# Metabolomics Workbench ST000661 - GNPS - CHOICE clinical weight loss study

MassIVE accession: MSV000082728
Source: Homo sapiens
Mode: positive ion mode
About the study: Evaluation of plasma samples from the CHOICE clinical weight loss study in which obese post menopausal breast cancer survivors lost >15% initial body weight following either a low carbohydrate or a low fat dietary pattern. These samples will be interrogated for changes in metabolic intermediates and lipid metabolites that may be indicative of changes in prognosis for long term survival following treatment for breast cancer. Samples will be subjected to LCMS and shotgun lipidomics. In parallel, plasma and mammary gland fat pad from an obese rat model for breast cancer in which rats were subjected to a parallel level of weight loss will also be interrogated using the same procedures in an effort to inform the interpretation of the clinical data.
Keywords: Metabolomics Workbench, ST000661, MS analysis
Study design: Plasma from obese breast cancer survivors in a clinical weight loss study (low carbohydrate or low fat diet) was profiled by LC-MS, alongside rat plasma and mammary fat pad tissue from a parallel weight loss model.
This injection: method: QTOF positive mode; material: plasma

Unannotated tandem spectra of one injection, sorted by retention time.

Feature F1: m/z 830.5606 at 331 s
• 184.0741(999)
• 250.2544(484)
• 264.2666(87)
• 394.1978(258)
• 488.4841(280)
• 506.4926(300)
• 572.3305(128)
• 605.4044(263)
• 643.4747(102)
• 645.4332(136)
• 711.5653(142)
• 772.5226(148)
• 772.5579(186)
• 786.4800(187)

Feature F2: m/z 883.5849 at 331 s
• 184.0733(237)
• 687.3773(71)
• 689.5579(999)
• 883.5864(420)

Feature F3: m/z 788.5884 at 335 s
• 184.0739(217)
• 730.5393(999)
• 788.5866(321)

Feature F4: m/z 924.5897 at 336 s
• 184.0732(101)
• 730.5394(999)

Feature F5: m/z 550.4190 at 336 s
• 142.0316(34)
• 378.4078(190)
• 378.4308(14)
• 396.4234(141)
• 476.3955(139)
• 507.3824(64)
• 532.4088(33)
• 550.4228(999)

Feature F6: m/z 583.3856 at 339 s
• 195.0354(246)
• 219.1747(999)
• 371.0550(226)
• 389.0678(95)
• 583.3823(554)

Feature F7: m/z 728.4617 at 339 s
• 184.0731(999)
• 185.0731(43)
• 219.1745(722)
• 599.5104(50)
• 728.4511(163)

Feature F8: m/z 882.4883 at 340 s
• 184.0758(9)
• 219.1725(19)
• 219.1796(15)
• 317.1347(6)
• 317.1503(15)
• 386.1436(5)
• 446.1616(101)
• 664.3203(125)
• 664.3609(8)
• 822.5070(26)
• 882.4976(999)

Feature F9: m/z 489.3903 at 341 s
• 131.0858(55)
• 149.0936(115)
• 163.0746(41)
• 165.0941(83)
• 177.0903(254)
• 191.1090(89)
• 191.1421(44)
• 219.1321(119)
• 303.2318(84)
• 373.3079(124)
• 429.3776(999)
• 489.3917(939)

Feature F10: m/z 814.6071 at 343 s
• 184.0734(174)
• 631.4735(112)
• 755.4639(130)
• 756.5536(999)
• 814.6025(177)

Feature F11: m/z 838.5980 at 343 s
• 184.0736(180)
• 780.5537(999)
• 838.6046(170)

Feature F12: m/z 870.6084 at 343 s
• 184.0735(272)
• 184.0936(16)
• 502.3270(12)
• 773.5865(22)
• 853.5846(31)
• 854.5245(55)
• 854.5864(16)
• 870.6079(999)

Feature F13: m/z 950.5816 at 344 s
• 184.0728(103)
• 756.5542(999)
• 950.5832(262)

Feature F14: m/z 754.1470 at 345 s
• 184.0722(999)
• 478.3289(389)
• 524.3206(924)
• 704.5960(95)

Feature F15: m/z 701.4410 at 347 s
• 125.0021(45)
• 184.0743(999)

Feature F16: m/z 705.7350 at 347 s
• 125.0008(51)
• 184.0744(999)
• 185.0769(510)
• 186.0784(254)
• 687.5704(70)
• 703.3462(51)

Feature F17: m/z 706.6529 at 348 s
• 184.0741(999)
• 185.0772(474)
• 186.0784(382)
• 187.0812(55)
• 688.5750(40)

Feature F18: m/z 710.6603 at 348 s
• 184.0742(643)
• 185.0763(443)
• 186.0773(191)
• 280.2624(53)
• 497.5079(236)
• 521.5178(121)
• 527.5223(747)
• 650.4908(54)
• 651.5091(999)
• 651.5327(358)
• 708.3195(84)
• 710.6547(56)

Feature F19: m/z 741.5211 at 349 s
• 162.9580(18)
• 184.0734(146)
• 503.2853(12)
• 558.4602(49)
• 600.4895(15)
• 682.4567(184)
• 741.5314(999)

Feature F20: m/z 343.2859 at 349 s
• 86.0977(69)
• 125.0006(212)
• 184.0726(999)
• 236.2310(44)
• 264.2674(873)
• 343.2868(207)

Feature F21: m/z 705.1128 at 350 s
• 125.0003(52)
• 184.0738(999)
• 185.0767(184)

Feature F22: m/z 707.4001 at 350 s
• 125.0020(49)
• 184.0739(999)
• 185.0777(271)
• 186.0781(155)
• 187.0801(74)

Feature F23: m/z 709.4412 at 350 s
• 184.0730(803)
• 185.0733(424)
• 186.0778(182)
• 526.5225(123)
• 650.5026(999)

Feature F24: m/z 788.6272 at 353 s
• 125.0001(12)
• 184.0736(297)
• 502.3309(13)
• 599.5049(20)
• 605.5099(13)
• 647.5012(157)
• 729.5021(16)
• 770.6143(12)
• 782.5656(38)
• 788.6242(999)

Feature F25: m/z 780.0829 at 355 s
• 184.0728(999)
• 184.0928(87)
• 504.3400(58)
• 596.4785(188)
• 720.4521(138)
• 744.6277(70)

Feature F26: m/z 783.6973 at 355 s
• 125.0004(66)
• 184.0740(999)
• 185.0762(382)
• 781.0898(150)

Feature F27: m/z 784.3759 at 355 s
• 184.0737(999)
• 185.0763(268)
• 186.0775(85)
• 782.0885(50)

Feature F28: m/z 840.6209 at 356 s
• 184.0735(177)
• 782.5679(999)

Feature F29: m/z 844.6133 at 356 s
• 184.0745(120)
• 264.2695(97)
• 408.2144(26)
• 502.4996(36)
• 504.5106(33)
• 520.5033(63)
• 623.5056(30)
• 661.4474(52)
• 781.5341(18)
• 782.5752(101)
• 785.4559(174)
• 786.5742(127)
• 786.6241(18)
• 844.6126(999)

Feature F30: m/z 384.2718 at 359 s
• 86.0976(35)
• 118.9215(60)
• 162.9461(327)
• 164.9608(20)
• 180.9586(21)
• 184.0750(21)
• 222.0216(108)
• 262.2537(51)
• 264.2725(45)
• 280.1684(20)
• 322.2386(21)
• 375.2694(297)
• 381.1555(23)
• 384.2737(999)

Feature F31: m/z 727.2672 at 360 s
• 184.0738(999)
• 544.5039(458)
• 586.4980(98)
• 725.5485(73)

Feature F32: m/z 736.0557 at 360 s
• 125.0007(71)
• 184.0735(999)
• 184.0949(58)
• 185.0737(76)
• 186.0788(118)
• 496.3528(59)
• 502.5008(70)
• 528.5173(204)
• 546.5134(62)
• 552.5305(122)
• 676.5306(171)
• 706.5178(53)
• 732.5636(180)
• 736.0597(921)

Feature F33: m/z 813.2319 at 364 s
• 125.0005(131)
• 166.0634(74)
• 184.0735(484)
• 184.8558(62)
• 478.3286(45)
• 496.3380(111)
• 550.3311(77)
• 623.4930(41)
• 806.5692(999)

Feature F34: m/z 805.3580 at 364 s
• 184.0740(999)

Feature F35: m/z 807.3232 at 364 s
• 125.0008(51)
• 184.0743(999)
• 185.0766(55)

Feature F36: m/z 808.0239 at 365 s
• 125.0007(68)
• 184.0743(999)
• 185.0767(220)
• 805.0121(60)

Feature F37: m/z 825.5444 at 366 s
• 184.0717(23)
• 367.1943(16)
• 478.3268(110)
• 478.3594(15)
• 533.3074(11)
• 550.3287(173)
• 569.3091(11)
• 623.4999(53)
• 642.5642(18)
• 661.4274(24)
• 697.4274(58)
• 772.5269(10)
• 785.4361(28)
• 825.5479(999)

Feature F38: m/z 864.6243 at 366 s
• 184.0737(147)
• 540.5351(52)
• 806.5706(999)
• 864.6262(131)

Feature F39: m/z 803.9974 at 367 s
• 125.0010(54)
• 184.0733(999)
• 185.0782(133)
• 782.5656(145)
• 783.5638(115)

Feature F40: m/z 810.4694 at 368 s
• 184.0738(999)
• 185.0768(330)
• 186.0782(290)
• 625.5235(108)
• 808.0085(67)

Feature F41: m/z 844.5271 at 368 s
• 86.0985(51)
• 184.0733(999)
• 196.0688(59)
• 520.5140(72)
• 773.6113(59)
• 785.4610(681)
• 786.5869(222)
• 786.6266(89)

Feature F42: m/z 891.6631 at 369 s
• 86.1018(54)
• 184.0715(183)
• 184.0923(79)
• 631.5558(678)
• 820.5703(250)
• 833.5791(999)
• 833.6174(168)

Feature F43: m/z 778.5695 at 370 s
• 86.0993(45)
• 125.0008(235)
• 166.0643(93)
• 184.0742(999)
• 184.8604(55)
• 478.3270(169)
• 496.3419(113)
• 502.3358(141)
• 575.5018(47)
• 758.5700(901)
• 778.5666(591)

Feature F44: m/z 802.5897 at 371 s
• 125.0005(160)
• 184.0738(999)
• 478.3321(77)
• 496.3363(85)
• 526.3126(46)
• 782.5679(530)
• 802.5897(857)

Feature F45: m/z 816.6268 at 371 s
• 184.0736(217)
• 758.5678(999)
• 816.6201(122)

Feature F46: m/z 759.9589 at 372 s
• 86.0986(42)
• 125.0004(104)
• 184.0736(999)
• 185.0760(343)
• 757.1699(68)

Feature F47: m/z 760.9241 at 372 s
• 125.0005(67)
• 184.0736(999)
• 185.0762(440)
• 186.0778(193)
• 758.1647(75)

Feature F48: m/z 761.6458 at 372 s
• 184.0736(999)
• 185.0764(421)
• 186.0780(319)
• 187.0805(44)
• 759.1683(54)

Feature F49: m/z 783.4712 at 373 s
• 184.0733(999)
• 185.0759(162)

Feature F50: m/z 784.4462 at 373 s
• 184.0731(999)
• 185.0763(249)
• 186.0773(86)

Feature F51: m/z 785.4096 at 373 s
• 125.0009(78)
• 184.0733(999)
• 185.0758(267)
• 186.0792(172)
• 782.1417(43)

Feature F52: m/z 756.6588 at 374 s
• 184.0737(999)
• 185.0768(109)

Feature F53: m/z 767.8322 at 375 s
• 184.0735(999)
• 185.0759(118)
• 623.5043(58)
• 624.5122(128)
• 625.5100(84)
• 626.5139(540)
• 758.5697(869)
• 759.5738(796)

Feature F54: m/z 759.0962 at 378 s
• 125.0008(49)
• 184.0741(999)

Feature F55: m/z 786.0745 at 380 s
• 124.9998(50)
• 184.0735(999)
• 185.0761(164)

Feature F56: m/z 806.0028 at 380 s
• 124.9989(50)
• 184.0719(999)
• 185.0743(335)
• 504.3444(151)
• 622.4915(112)
• 747.5677(428)
• 784.5754(125)
• 784.5930(219)
• 785.5797(188)
• 785.5980(313)

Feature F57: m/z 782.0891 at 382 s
• 124.9998(93)
• 184.0725(999)
• 184.0945(52)
• 579.5499(215)
• 579.5805(123)
• 598.4916(125)

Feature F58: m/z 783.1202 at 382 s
• 124.9993(55)
• 184.0725(999)
• 781.5515(44)

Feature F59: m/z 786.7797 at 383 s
• 124.9996(59)
• 184.0728(999)
• 185.0755(455)
• 186.0768(211)
• 784.0948(118)

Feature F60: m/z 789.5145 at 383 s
• 124.9985(78)
• 127.0047(79)
• 184.0707(999)
• 185.0787(487)
• 186.0771(466)
• 187.0824(58)
• 604.5413(645)
• 604.5706(258)
